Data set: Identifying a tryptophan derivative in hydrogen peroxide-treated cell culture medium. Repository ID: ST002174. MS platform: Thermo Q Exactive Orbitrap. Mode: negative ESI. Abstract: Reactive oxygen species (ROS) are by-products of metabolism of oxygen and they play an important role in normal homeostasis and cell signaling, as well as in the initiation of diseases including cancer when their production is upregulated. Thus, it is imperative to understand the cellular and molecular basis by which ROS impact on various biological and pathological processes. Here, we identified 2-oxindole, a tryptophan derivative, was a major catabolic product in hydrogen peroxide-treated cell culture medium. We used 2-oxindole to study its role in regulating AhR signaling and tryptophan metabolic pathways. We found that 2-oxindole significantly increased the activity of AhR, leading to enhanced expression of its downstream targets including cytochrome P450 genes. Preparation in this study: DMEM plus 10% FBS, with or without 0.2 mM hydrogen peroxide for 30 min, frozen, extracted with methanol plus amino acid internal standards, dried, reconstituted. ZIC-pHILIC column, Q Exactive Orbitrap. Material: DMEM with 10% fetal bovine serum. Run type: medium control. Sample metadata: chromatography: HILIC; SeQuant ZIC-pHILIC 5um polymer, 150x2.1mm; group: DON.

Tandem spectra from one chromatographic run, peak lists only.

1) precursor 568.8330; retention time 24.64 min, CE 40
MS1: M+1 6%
Product m/z  Height
81.932  742
118.099  721
186.992  1255
214.969  10000
295.765  982
331.055  806
427.077  875
439.361  805
464.207  840
504.439  761

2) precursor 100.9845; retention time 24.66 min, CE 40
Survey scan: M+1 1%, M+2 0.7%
Product m/z  Height
52.481  1399
56.995  10000
60.992  4211
62.680  1316
86.954  1420
98.696  1395

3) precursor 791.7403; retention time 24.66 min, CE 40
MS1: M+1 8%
Product m/z  Height
66.078  7002
99.902  8442
100.071  8354
710.112  10000

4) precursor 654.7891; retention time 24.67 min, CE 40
Product m/z  Height
154.840  1016
157.122  1449
205.104  1154
215.170  10000
215.196  4250
628.481  1362

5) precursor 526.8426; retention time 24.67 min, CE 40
Product m/z  Height
70.084  6738
154.039  6652
280.036  8276
461.787  10000
467.026  7669
490.903  7986

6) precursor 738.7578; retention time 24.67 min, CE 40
Product m/z  Height
186.995  6934
258.905  8115
268.803  7651
279.332  10000

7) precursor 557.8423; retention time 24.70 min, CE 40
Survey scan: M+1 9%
Product m/z  Height
87.107  5073
133.890  10000
135.875  5532
179.214  5518
277.208  5942
461.766  6611

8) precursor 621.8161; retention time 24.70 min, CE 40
Product m/z  Height
185.016  807
215.187  10000
354.724  748
461.738  1147
481.208  849
492.589  898

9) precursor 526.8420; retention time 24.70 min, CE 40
Product m/z  Height
146.851  7783
187.130  7659
199.034  7566
506.836  10000

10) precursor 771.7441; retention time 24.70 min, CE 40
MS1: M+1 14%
Product m/z  Height
133.886  6958
150.136  6567
226.274  6934
538.578  6211
651.077  6782
711.256  10000

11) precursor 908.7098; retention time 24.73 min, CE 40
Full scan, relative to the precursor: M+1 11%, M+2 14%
Product m/z  Height
60.850  807
159.111  928
215.364  10000
263.620  907
428.772  837
667.377  1157

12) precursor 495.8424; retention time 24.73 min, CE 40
Product m/z  Height
106.136  7427
230.104  10000
277.777  9150
279.331  8486
453.066  8955

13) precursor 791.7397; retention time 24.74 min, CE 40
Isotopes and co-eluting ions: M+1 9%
Product m/z  Height
53.441  561
53.853  682
54.731  614
56.518  651
62.678  744
69.835  616
78.776  599
207.266  567
214.770  10000
225.494  649
353.527  634

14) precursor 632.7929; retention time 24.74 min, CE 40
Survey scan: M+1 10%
Product m/z  Height
133.881  840
215.126  10000
226.263  826
360.673  809

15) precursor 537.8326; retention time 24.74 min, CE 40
Product m/z  Height
108.885  1481
133.886  2040
135.934  1769
215.104  10000
215.131  9570

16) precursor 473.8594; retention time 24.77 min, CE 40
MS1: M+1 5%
Product m/z  Height
50.236  1006
55.615  1075
60.532  1298
70.610  1082
75.584  1133
79.425  1265
80.436  1251
120.323  1143
143.186  1232
216.041  10000
312.427  1259
353.508  1293

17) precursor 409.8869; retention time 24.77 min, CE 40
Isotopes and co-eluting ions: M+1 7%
Product m/z  Height
61.722  4541
85.178  5229
175.166  6538
291.693  4919
303.601  10000

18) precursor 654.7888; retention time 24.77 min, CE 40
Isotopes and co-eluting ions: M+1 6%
Product m/z  Height
87.877  10000
98.133  9785
140.004  8071
141.076  9375
187.001  7964
212.065  8066
279.334  9990
313.826  8906
462.222  8940
527.874  9316
628.498  9521

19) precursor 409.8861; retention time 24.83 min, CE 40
Product m/z  Height
67.017  973
157.135  1348
216.011  2339
216.037  10000
226.269  1191
342.922  1251

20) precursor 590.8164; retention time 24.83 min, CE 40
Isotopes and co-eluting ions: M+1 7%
Product m/z  Height
62.678  8081
78.291  9790
98.421  7622
115.442  10000
192.198  9771
244.412  8154
452.696  8784

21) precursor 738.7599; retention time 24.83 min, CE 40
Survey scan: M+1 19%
Product m/z  Height
56.090  5820
62.063  6323
62.314  5747
103.227  7373
104.549  5645
122.251  6519
279.348  10000
498.823  7246

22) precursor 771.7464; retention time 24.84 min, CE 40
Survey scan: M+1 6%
Product m/z  Height
81.891  6289
157.132  6226
222.981  6582
341.408  7153
461.801  8745
692.624  6426
711.772  10000

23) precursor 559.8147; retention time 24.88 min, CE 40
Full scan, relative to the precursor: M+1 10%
Product m/z  Height
56.591  4678
72.480  3923
84.514  4790
88.388  4600
226.271  4744
353.547  5547
559.812  10000

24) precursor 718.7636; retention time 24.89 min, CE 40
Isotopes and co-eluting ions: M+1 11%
Product m/z  Height
174.876  7949
199.811  6504
671.588  6333
711.614  9468
711.738  10000

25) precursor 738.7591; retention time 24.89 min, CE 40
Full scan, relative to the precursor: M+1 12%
Product m/z  Height
139.986  5664
164.129  6006
186.996  6260
211.876  6362
279.335  7583
384.386  6978
711.673  10000

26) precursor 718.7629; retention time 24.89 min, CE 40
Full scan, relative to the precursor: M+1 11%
Product m/z  Height
214.894  10000
214.921  2314
495.493  864
581.607  873
628.542  1222

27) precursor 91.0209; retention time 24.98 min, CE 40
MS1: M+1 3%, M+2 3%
Product m/z  Height
57.011  759
59.966  1808
74.951  807
74.990  10000
75.961  1241
91.021  987

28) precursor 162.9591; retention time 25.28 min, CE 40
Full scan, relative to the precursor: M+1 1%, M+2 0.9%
Product m/z  Height
56.995  10000
122.966  2128
128.124  1019
140.977  2861
142.932  934
162.960  1124

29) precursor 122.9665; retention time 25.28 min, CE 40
Product m/z  Height
56.995  10000
59.747  5562
59.984  6143
60.672  5562
61.226  5127

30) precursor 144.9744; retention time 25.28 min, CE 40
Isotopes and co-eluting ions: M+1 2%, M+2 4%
Product m/z  Height
69.861  10000

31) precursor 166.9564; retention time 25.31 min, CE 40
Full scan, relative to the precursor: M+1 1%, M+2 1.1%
Product m/z  Height
72.036  8906
74.009  8604
122.966  10000
166.956  9302

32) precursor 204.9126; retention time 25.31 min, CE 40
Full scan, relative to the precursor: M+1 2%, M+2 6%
Product m/z  Height
56.994  5488
59.984  4592
133.886  2749
204.913  10000

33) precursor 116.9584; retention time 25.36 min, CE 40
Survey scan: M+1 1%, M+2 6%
Product m/z  Height
52.318  1098
53.549  981
60.992  10000
62.676  1057
72.969  3010
79.456  1108
109.754  1159
112.400  1149
112.418  1117
115.442  1594

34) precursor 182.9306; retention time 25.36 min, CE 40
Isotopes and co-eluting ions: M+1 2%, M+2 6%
Product m/z  Height
70.191  10000
76.259  9019
95.904  9482
108.596  9751
129.481  9043

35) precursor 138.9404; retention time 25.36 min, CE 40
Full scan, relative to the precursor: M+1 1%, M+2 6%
Product m/z  Height
54.584  6777
56.995  10000
57.134  7104
58.446  7095
58.696  7124
59.984  9658
86.313  7324

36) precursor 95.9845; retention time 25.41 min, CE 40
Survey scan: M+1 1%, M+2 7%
Product m/z  Height
71.899  7969
77.125  8618
77.968  10000

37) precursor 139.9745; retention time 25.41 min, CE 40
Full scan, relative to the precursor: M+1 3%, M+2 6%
Product m/z  Height
51.308  9839
64.497  8462
76.805  9551
78.294  10000
78.778  8774
85.142  8091
91.848  8291

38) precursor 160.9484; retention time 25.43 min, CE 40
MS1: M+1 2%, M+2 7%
Product m/z  Height
60.992  10000
72.969  3523
98.126  774
116.959  1126

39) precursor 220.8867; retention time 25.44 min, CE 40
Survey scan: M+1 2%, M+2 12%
Product m/z  Height
56.995  5454
59.984  4702
72.969  2102
76.004  1981
79.001  1747
99.097  1516
151.175  2324
220.886  10000

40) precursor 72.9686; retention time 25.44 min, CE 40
Product m/z  Height
56.568  10000
57.042  9243

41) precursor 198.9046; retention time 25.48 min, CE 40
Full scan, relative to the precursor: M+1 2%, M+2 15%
Product m/z  Height
60.992  10000
73.958  2162
149.974  1876
157.133  2249
187.006  2725

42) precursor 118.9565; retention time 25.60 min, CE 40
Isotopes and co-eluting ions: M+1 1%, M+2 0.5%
Product m/z  Height
54.739  5679
60.992  10000
61.757  5991
100.292  5811
105.948  5439
111.146  6455
115.347  5669

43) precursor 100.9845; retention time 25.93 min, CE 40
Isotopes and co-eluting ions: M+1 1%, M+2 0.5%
Product m/z  Height
58.518  9302
59.064  10000
60.992  9512
72.666  8872
99.418  9873

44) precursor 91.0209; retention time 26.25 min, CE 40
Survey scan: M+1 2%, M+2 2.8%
Product m/z  Height
50.913  760
52.011  775
59.966  2864
74.990  10000
75.961  1589
91.020  1332

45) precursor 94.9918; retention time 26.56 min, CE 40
Product m/z  Height
58.971  393
76.969  10000
94.992  3286

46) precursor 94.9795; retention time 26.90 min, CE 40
Product m/z  Height
58.971  248
76.969  10000
94.980  5234

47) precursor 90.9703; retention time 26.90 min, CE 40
Product m/z  Height
59.966  3821
66.013  1761
66.994  1708
74.990  10000
89.014  2026
90.970  2749

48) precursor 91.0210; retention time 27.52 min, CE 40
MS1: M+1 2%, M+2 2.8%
Product m/z  Height
50.895  651
59.966  1893
74.990  10000
75.961  1370

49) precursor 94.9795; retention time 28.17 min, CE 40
Product m/z  Height
51.006  207
58.971  289
76.969  10000
94.980  4272

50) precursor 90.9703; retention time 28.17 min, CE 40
Product m/z  Height
59.966  1825
67.923  1593
74.990  10000
79.897  1475

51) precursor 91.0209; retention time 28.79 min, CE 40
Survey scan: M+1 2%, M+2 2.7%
Product m/z  Height
59.966  2467
74.990  10000
75.961  733
91.021  1058

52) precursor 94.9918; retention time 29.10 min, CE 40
Product m/z  Height
58.971  275
76.969  10000
94.992  3899

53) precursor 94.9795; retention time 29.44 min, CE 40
Product m/z  Height
58.971  404
76.969  10000
94.980  4873

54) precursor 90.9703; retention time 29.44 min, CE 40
Product m/z  Height
59.966  1487
63.259  1247
74.990  10000
81.596  1239
86.138  1324
